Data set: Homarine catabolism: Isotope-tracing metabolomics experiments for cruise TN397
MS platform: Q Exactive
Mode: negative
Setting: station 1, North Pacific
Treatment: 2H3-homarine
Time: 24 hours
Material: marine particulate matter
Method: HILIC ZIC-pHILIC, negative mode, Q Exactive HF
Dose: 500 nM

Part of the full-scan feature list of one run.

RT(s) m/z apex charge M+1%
436 199.1701 5.5e4 - -
437 214.0809 1.1e5 - -
437 228.0698 6.2e4 - -
437 112.0142 5.8e4 - -
437 146.0545 5.3e4 - -
438 154.9466 1.3e5 - -
439 168.0495 1.4e5 - -
439 221.1546 5.1e4 - -
440 79.9562 5.7e4 - -
441 78.9657 5.9e4 - -
443 77.9685 6.2e4 - -
444 95.9791 5.4e5 - -
445 172.9573 4.4e5 - -
445 162.0414 2.5e5 - -
445 116.9275 1.6e5 - -
445 302.0008 7.1e4 - -
446 115.0502 7.9e4 - -
446 99.0553 7.0e4 - -
446 126.0663 5.9e4 - -
446 193.0728 5.6e4 - -
446 157.0114 5.4e4 - -
446 218.1045 5.1e4 - -
447 76.9869 3.0e5 - -
447 133.0591 1.1e5 - -
447 147.0303 8.2e4 - -
447 176.0572 6.8e4 - -
447 61.0368 6.4e4 - -
447 137.0712 5.7e4 - -
447 224.0940 5.3e4 - -
447 237.0891 5.1e4 - -
448 139.9372 5.5e4 - -
448 173.9570 5.3e4 - -
449 61.0043 9.3e4 - -
450 61.0011 5.0e5 - -
450 61.0271 1.0e5 - -
452 95.9791 5.4e5 - -
452 169.0514 6.6e4 - -
452 82.9598 7.2e4 - -
453 122.0350 5.6e5 - -
453 171.0670 4.6e5 - -
453 159.0669 4.2e5 - -
453 135.0667 4.1e5 - -
453 175.0619 4.0e5 - -
453 108.0193 3.8e5 - -
453 162.0666 3.4e5 - -
453 160.0621 3.2e5 - -
453 134.0715 3.1e5 - -
453 172.0623 3.1e5 - -
453 173.0827 2.8e5 - -
453 202.0732 2.4e5 - -
453 161.0461 2.3e5 - -
453 200.0938 2.1e5 - -
453 225.0893 2.1e5 - -
453 184.0623 2.0e5 - -
453 104.0243 2.0e5 - -
453 133.0398 2.0e5 - -
453 94.0036 1.9e5 - -
453 84.0192 1.9e5 - -
453 179.0569 1.9e5 - -
453 173.0462 1.8e5 - -
453 117.0196 1.6e5 - -
453 187.0620 1.5e5 - -
453 152.0458 1.5e5 - -
453 160.0509 1.4e5 - -
453 94.0399 1.4e5 - -
453 201.0778 1.4e5 - -
453 129.0377 1.3e5 - -
453 119.0479 1.3e5 - -
453 80.0243 1.2e5 - -
453 143.0355 1.2e5 - -
453 151.0618 1.1e5 - -
453 203.0934 1.0e5 - -
453 109.0509 9.6e4 - -
453 192.0887 9.0e4 - -
453 126.0300 8.8e4 - -
453 201.0890 8.8e4 - -
453 199.0735 8.5e4 - -
453 149.0825 8.3e4 - -
453 191.0934 7.9e4 - -
453 151.0505 7.7e4 - -
453 211.0734 7.7e4 - -
453 178.0728 7.7e4 - -
453 154.0614 7.0e4 - -
453 196.0625 6.8e4 - -
453 176.0824 6.7e4 - -
453 125.0711 6.3e4 - -
453 230.1049 5.4e4 - -
454 178.0616 1.1e5 - -
454 129.0548 5.3e4 - -
456 134.0544 5.2e4 - -
459 214.0798 9.4e4 - -
461 225.0893 1.6e5 - -
461 119.0478 1.0e5 - -
461 61.0360 8.9e4 - -
461 80.0242 7.6e4 - -
461 191.0934 7.1e4 - -
461 115.0502 5.2e4 - -
461 169.0513 5.0e4 - -
462 138.0188 9.3e4 - -
462 88.9869 9.2e4 - -
